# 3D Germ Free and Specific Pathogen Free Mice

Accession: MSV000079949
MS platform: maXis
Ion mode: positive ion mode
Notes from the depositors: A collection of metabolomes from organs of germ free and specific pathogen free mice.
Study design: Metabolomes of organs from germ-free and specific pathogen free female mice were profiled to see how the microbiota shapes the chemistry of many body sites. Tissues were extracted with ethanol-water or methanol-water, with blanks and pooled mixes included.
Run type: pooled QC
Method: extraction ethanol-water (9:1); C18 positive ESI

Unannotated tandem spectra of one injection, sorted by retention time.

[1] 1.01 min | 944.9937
150.941|27% / 179.027|42% / 217.116|30% / 321.233|27% /
582.788|17% / 594.576|25% / 603.855|25% / 621.776|25% /
623.809|28% / 649.671|22% / 668.887|27% / 671.032|33% /
684.903|22% / 693.524|26% / 720.671|22% / 726.681|22% /
730.770|22% / 740.864|20% / 757.682|20% / 783.172|22% /
795.828|26% / 829.641|20% / 845.895|31% / 849.935|27% /
867.802|28% / 868.235|24% / 918.566|23% / 944.990|100%

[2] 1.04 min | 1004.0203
293.197|6% / 349.237|7% / 437.662|7% / 528.160|9% /
623.820|6% / 687.793|9% / 754.529|8% / 818.554|8% /
858.626|8% / 859.652|9% / 864.140|8% / 880.809|6% /
886.481|5% / 917.018|7% / 931.377|9% / 943.989|100% /
944.092|9% / 944.997|46% / 945.094|5% / 945.981|6% /
947.008|6% / 947.133|5% / 965.016|11%

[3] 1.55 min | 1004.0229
268.108|13% / 303.106|14% / 383.058|11% / 439.336|11% /
632.728|8% / 640.266|11% / 679.420|9% / 690.757|6% /
719.732|7% / 727.839|8% / 738.685|7% / 786.680|7% /
800.821|8% / 811.573|8% / 834.015|9% / 915.827|11% /
928.685|8% / 939.724|7% / 943.250|6% / 943.341|7% /
943.998|100% / 944.147|14% / 944.988|26% / 945.271|8% /
945.990|9% / 946.347|13% / 946.971|10% / 986.032|10%

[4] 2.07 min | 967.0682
157.084|7% / 176.158|6% / 295.199|8% / 367.235|7% /
476.007|4% / 539.084|5% / 541.833|10% / 568.159|6% /
615.812|5% / 672.717|4% / 708.037|5% / 719.828|7% /
745.731|6% / 799.686|5% / 810.764|6% / 833.080|6% /
858.673|6% / 862.008|6% / 871.988|6% / 920.381|8% /
921.832|8% / 922.009|100% / 922.136|6% / 923.017|37% /
924.030|14% / 925.024|4% / 927.516|4%

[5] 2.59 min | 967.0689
179.083|7% / 204.085|9% / 212.096|15% / 304.256|11% /
319.135|9% / 495.457|5% / 529.247|5% / 579.731|6% /
609.819|7% / 628.067|7% / 708.587|8% / 710.636|7% /
766.627|5% / 766.726|7% / 768.665|8% / 773.180|7% /
801.282|12% / 806.834|9% / 817.951|8% / 838.718|7% /
915.201|8% / 920.839|6% / 921.738|7% / 922.011|100% /
922.166|6% / 923.013|32% / 923.149|12% / 924.226|6%

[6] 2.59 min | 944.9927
294.789|17% / 382.362|29% / 442.307|28% / 494.864|21% /
601.064|28% / 601.712|31% / 627.842|27% / 631.449|30% /
639.416|29% / 639.702|21% / 646.199|31% / 655.729|19% /
718.772|21% / 742.542|29% / 742.704|21% / 756.736|17% /
772.599|18% / 788.722|22% / 794.769|24% / 814.016|14% /
845.738|18% / 938.768|22% / 941.407|14% / 942.450|23% /
944.992|100%

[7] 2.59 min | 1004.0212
253.107|7% / 466.195|9% / 572.735|9% / 614.816|16% /
619.666|6% / 624.992|12% / 646.831|9% / 698.516|10% /
699.688|5% / 723.726|6% / 728.756|7% / 755.211|11% /
757.786|5% / 791.656|9% / 819.577|9% / 819.816|6% /
943.985|100% / 944.166|9% / 944.992|19% / 946.036|8% /
964.652|7% / 974.319|7%

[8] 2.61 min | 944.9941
139.855|48% / 185.037|75% / 361.176|44% / 449.763|57% /
510.884|68% / 654.711|43% / 658.287|48% / 665.472|31% /
683.790|100% / 686.850|47% / 697.077|40% / 707.656|62% /
721.135|32% / 722.961|47% / 726.933|49% / 733.034|62% /
804.701|66% / 804.961|60% / 814.027|44% / 818.673|65% /
824.855|44% / 825.032|36% / 835.577|82% / 840.682|49% /
941.888|38% / 944.996|88%

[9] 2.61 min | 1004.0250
426.966|7% / 582.908|9% / 603.171|9% / 636.920|11% /
658.786|9% / 663.417|13% / 711.017|6% / 715.253|13% /
719.683|9% / 741.778|9% / 742.883|9% / 748.610|6% /
764.042|9% / 765.433|6% / 767.800|8% / 807.919|8% /
831.760|8% / 848.619|7% / 904.881|8% / 931.231|7% /
943.378|9% / 943.990|100% / 944.085|15% / 945.002|14% /
945.013|13% / 945.151|8% / 945.988|12%

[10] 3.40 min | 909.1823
279.094|28% / 280.100|13% / 301.072|60% / 301.123|14% /
302.069|17% / 303.079|11% / 304.118|12% / 371.005|12% /
389.034|16% / 465.081|13% / 481.339|12% / 505.231|16% /
595.117|28% / 597.104|13% / 612.840|11% / 613.133|100% /
614.140|30% / 615.119|32% / 616.125|22% / 617.089|14% /
631.093|20% / 631.140|60% / 631.375|12% / 632.129|20% /
633.171|12% / 635.156|12% / 676.039|13% / 726.007|13%

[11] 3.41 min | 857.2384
186.044|6% / 186.071|7% / 209.965|8% / 211.940|10% /
249.107|8% / 301.073|100% / 302.082|19% / 315.937|7% /
323.061|8% / 324.076|7% / 456.007|8% / 486.911|10% /
491.109|10% / 493.954|6% / 558.074|6% / 567.975|11% /
599.147|7% / 613.147|6% / 617.116|9% / 624.352|6% /
633.169|7% / 640.593|6% / 649.145|10% / 649.874|6% /
709.128|8% / 733.390|7% / 768.010|8% / 828.961|7%

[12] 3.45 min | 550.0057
124.087|7% / 156.011|13% / 157.014|5% / 186.033|10% /
204.046|10% / 279.091|100% / 280.093|13% / 281.089|5%

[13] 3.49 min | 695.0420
156.012|20% / 158.014|6% / 271.031|100% / 272.036|13% /
273.031|11% / 326.984|4% / 425.008|7% / 579.001|21% /
580.005|9% / 581.001|13% / 583.000|4% / 597.012|31% /
598.018|18% / 599.001|8% / 600.015|6% / 601.008|5%

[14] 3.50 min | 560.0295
156.011|7% / 158.012|5% / 271.031|27% / 272.037|5% /
293.013|100% / 293.069|4% / 294.014|7% / 311.026|8% /
363.009|4%

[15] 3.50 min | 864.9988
271.035|18% / 272.031|6% / 293.020|9% / 327.225|6% /
331.276|7% / 427.959|6% / 435.007|6% / 457.958|6% /
481.968|13% / 519.922|7% / 521.926|9% / 535.030|7% /
592.971|17% / 593.980|7% / 594.974|100% / 595.298|6% /
595.977|40% / 596.971|37% / 597.972|13% / 598.977|13% /
611.391|6% / 611.983|9% / 612.986|24% / 613.265|9% /
613.982|10% / 614.987|10% / 615.989|7% / 617.003|9%

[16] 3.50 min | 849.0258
156.011|26% / 158.010|10% / 229.120|12% / 271.034|48% /
271.085|13% / 293.013|14% / 295.018|12% / 300.189|10% /
301.075|15% / 308.113|10% / 308.215|9% / 308.988|100% /
309.026|11% / 309.987|24% / 314.996|27% / 327.984|11% /
438.982|10% / 453.989|10% / 462.499|11% / 494.471|12% /
578.994|17% / 580.018|13% / 583.014|11% / 597.019|30% /
599.011|23% / 618.980|21% / 808.003|26% / 814.896|10%

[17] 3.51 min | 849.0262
106.052|10% / 140.065|9% / 156.010|15% / 227.147|14% /
247.169|11% / 271.035|21% / 280.110|10% / 293.012|37% /
295.016|13% / 303.080|13% / 304.062|13% / 308.985|100% /
309.990|28% / 310.986|34% / 461.999|12% / 469.937|9% /
484.112|10% / 555.977|13% / 579.000|34% / 580.119|10% /
581.849|12% / 592.876|12% / 597.016|16% / 606.740|11% /
643.474|11% / 776.910|10% / 808.010|37% / 808.993|18%

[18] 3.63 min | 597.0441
100.954|8% / 116.029|5% / 121.047|6% / 148.059|7% /
170.944|6% / 184.006|46% / 185.012|12% / 212.140|6% /
257.079|6% / 265.077|7% / 299.026|100% / 299.070|9% /
300.026|18% / 300.068|5% / 301.021|6% / 301.060|7% /
301.140|5% / 342.987|6% / 354.985|5% / 357.882|7% /
370.457|7% / 375.035|6% / 435.221|7% / 467.050|6% /
523.042|6% / 541.232|5% / 552.850|6% / 558.854|5%

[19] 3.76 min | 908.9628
107.065|6% / 140.016|6% / 141.016|7% / 184.076|9% /
258.995|5% / 267.012|9% / 285.021|12% / 287.018|8% /
307.002|9% / 452.011|6% / 485.952|6% / 504.993|5% /
549.901|7% / 559.981|7% / 621.944|8% / 622.951|100% /
623.954|28% / 624.023|5% / 624.950|81% / 625.077|6% /
625.956|26% / 626.946|31% / 627.945|18% / 628.082|5% /
640.960|8% / 642.963|10% / 643.956|6% / 645.961|6%

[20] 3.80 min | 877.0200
285.025|5% / 307.001|100% / 308.003|17% / 308.998|34% /
310.002|9% / 325.014|4% / 609.013|4% / 611.002|6%

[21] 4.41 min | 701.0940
81.020|8% / 123.054|7% / 155.052|6% / 158.004|6% /
223.094|7% / 310.078|6% / 311.084|11% / 333.063|49% /
334.063|21% / 334.089|6% / 334.835|5% / 351.112|5% /
355.043|100% / 356.045|24% / 357.034|5% / 385.051|5% /
386.057|6% / 389.140|5% / 457.800|6% / 513.053|5% /
513.566|5% / 535.141|5% / 538.992|6% / 560.669|6% /
621.226|5% / 659.105|14% / 662.093|5% / 683.105|5%

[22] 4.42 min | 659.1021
125.051|13% / 129.100|9% / 156.007|8% / 210.112|10% /
272.281|7% / 309.095|7% / 311.074|7% / 312.080|11% /
333.056|12% / 334.068|8% / 347.260|8% / 349.036|100% /
349.100|9% / 350.045|25% / 350.174|11% / 351.035|41% /
353.103|12% / 368.043|7% / 385.051|15% / 386.071|7% /
405.947|9% / 421.215|10% / 513.075|9% / 543.130|7% /
547.987|10% / 567.032|10% / 657.370|9% / 659.097|16%

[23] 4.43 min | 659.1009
60.034|9% / 155.082|9% / 165.109|13% / 233.057|9% /
245.102|8% / 263.161|7% / 311.080|13% / 333.066|20% /
334.086|8% / 349.037|100% / 350.038|30% / 351.033|8% /
385.049|8% / 386.064|8% / 400.964|8% / 403.009|7% /
429.010|9% / 458.085|9% / 480.201|10% / 497.003|8% /
513.026|8% / 572.037|11% / 585.051|8% / 587.058|7% /
612.025|8% / 620.464|8% / 645.144|8% / 657.385|10%

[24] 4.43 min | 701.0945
156.076|5% / 263.994|5% / 300.061|5% / 303.813|5% /
311.077|9% / 326.302|4% / 333.061|49% / 333.135|5% /
334.062|5% / 335.053|8% / 352.059|5% / 352.115|7% /
355.045|100% / 356.046|20% / 357.038|7% / 376.045|4% /
385.047|6% / 387.134|6% / 392.204|5% / 424.977|6% /
447.003|5% / 488.043|4% / 564.318|5% / 641.021|4% /
659.112|8% / 660.191|4% / 661.110|12% / 662.072|5%

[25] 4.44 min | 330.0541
92.073|50% / 93.058|51% / 108.045|96% / 120.032|62% /
149.057|38% / 154.022|64% / 156.013|49% / 156.080|100% /
157.021|48% / 159.103|49% / 175.039|49% / 177.039|56% /
187.030|69% / 189.060|40% / 212.037|70% / 229.084|51% /
231.025|48% / 233.015|39% / 245.111|45% / 257.178|60% /
272.028|53% / 273.134|40% / 297.090|43% / 300.096|43% /
311.084|83% / 311.269|51% / 313.085|50% / 314.105|39%

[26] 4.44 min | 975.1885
61.042|5% / 295.988|4% / 311.081|9% / 312.088|8% /
333.062|25% / 355.044|100% / 356.046|29% / 357.041|7% /
358.044|5% / 513.057|4% / 659.082|5% / 660.097|5% /
662.092|6% / 665.115|6%

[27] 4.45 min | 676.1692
164.919|11% / 242.968|15% / 260.867|9% / 267.900|11% /
285.055|10% / 311.080|10% / 317.256|11% / 318.081|10% /
333.066|100% / 334.024|9% / 334.066|15% / 335.067|14% /
343.242|9% / 366.055|13% / 366.095|63% / 367.100|19% /
367.241|11% / 368.093|9% / 431.001|11% / 438.070|9% /
457.116|9% / 486.941|9% / 500.519|12% / 530.007|10% /
574.855|9% / 643.126|13% / 657.523|9% / 659.099|11%

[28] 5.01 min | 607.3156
104.051|10% / 117.069|13% / 128.939|13% / 156.089|10% /
191.075|12% / 233.131|10% / 261.072|9% / 278.191|100% /
278.225|12% / 279.192|11% / 287.109|13% / 290.826|14% /
293.017|9% / 298.813|12% / 305.937|11% / 380.863|12% /
391.158|14% / 393.189|10% / 407.041|15% / 408.993|10% /
412.796|10% / 452.977|13% / 453.074|11% / 468.917|11% /
487.143|9% / 489.854|10% / 494.997|10% / 535.044|12%

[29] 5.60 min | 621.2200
322.105|100% / 323.107|26% / 324.111|4% / 375.964|4%

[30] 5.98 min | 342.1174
175.141|5% / 197.232|4% / 210.095|5% / 212.103|8% /
240.233|9% / 268.096|100% / 269.097|20% / 270.103|6% /
285.955|5% / 286.102|6% / 298.076|7% / 305.080|11% /
314.083|34% / 314.134|6% / 315.110|4% / 316.086|8% /
317.085|5% / 318.080|5% / 319.097|14% / 328.057|5% /
328.103|27% / 328.151|6% / 329.106|9% / 333.112|6% /
333.163|4% / 334.099|15% / 335.101|7% / 342.115|19%
